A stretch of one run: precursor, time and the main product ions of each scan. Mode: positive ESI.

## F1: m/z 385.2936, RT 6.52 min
picco 385.292: 100
picco 286.745: 10
picco 201.150: 8
picco 190.959: 8
picco 321.227: 7
picco 358.213: 7
picco 306.204: 7
picco 83.060: 7
picco 240.934: 7
picco 123.086: 6

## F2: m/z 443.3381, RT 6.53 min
picco 443.338: 100
picco 90.110: 12
picco 415.772: 10
picco 250.133: 9
picco 373.251: 9
picco 176.967: 8
picco 217.067: 7
picco 149.054: 7
picco 310.138: 6
picco 223.029: 6

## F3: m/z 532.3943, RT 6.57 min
picco 532.389: 100
picco 398.227: 16
picco 519.285: 16
picco 387.262: 15
picco 493.144: 14
picco 486.474: 13
picco 505.834: 13
picco 123.046: 13
picco 500.176: 13
picco 156.909: 12

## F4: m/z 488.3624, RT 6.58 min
picco 488.366: 100
picco 313.275: 18
picco 314.278: 15
picco 470.073: 10
picco 238.798: 9
picco 452.003: 9
picco 256.021: 9
picco 453.000: 9
picco 203.964: 7
picco 206.986: 7

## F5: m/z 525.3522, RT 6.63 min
picco 525.352: 100
picco 341.305: 50
picco 88.040: 28
picco 106.047: 12
picco 339.290: 12
picco 354.302: 12
picco 348.733: 11
picco 260.066: 9
picco 509.404: 9
picco 421.272: 8

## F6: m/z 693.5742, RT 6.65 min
picco 552.531: 100
picco 553.541: 25
picco 266.288: 10
picco 284.306: 8
picco 313.192: 8
picco 184.079: 8
picco 628.083: 8
picco 371.164: 8
picco 550.514: 8
picco 588.879: 8

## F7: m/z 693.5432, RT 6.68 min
picco 552.542: 100
picco 553.547: 42
picco 693.546: 38
picco 550.522: 19
picco 307.770: 9
picco 487.334: 9
picco 536.534: 8
picco 159.011: 8
picco 307.276: 8
picco 326.327: 7

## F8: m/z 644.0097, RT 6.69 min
picco 644.013: 100
picco 119.912: 18
picco 239.175: 9
picco 618.995: 9
picco 133.086: 9
picco 441.077: 9
picco 465.219: 9
picco 576.024: 9
picco 262.969: 8
picco 338.228: 8

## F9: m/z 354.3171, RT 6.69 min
picco 331.301: 100
picco 332.305: 62
picco 283.248: 56
picco 338.341: 55
picco 85.047: 43
picco 251.241: 40
picco 118.040: 39
picco 95.015: 38
picco 295.275: 37
picco 207.023: 35

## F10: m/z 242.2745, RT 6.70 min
picco 164.946: 100
picco 122.080: 66
picco 130.096: 49
picco 187.030: 49
picco 207.875: 46
picco 213.006: 46
picco 217.037: 44
picco 218.138: 44
picco 171.081: 41

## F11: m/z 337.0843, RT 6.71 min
picco 135.003: 100
picco 310.979: 100
picco 209.193: 97
picco 97.097: 82
picco 175.146: 68
picco 214.100: 59
picco 166.047: 56
picco 289.252: 56
picco 229.118: 53
picco 282.281: 53

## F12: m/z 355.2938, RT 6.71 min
picco 331.301: 100
picco 77.004: 81
picco 131.089: 75
picco 313.299: 73
picco 333.302: 72
picco 342.301: 58
picco 89.040: 53
picco 327.948: 52
picco 332.314: 50
picco 97.045: 48

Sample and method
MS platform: impact
Study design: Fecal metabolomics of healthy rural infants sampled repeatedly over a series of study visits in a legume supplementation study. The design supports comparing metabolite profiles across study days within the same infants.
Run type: blank
Method: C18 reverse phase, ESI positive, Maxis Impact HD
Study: Malawi Legume Study
Tags: Stool, metabolomics
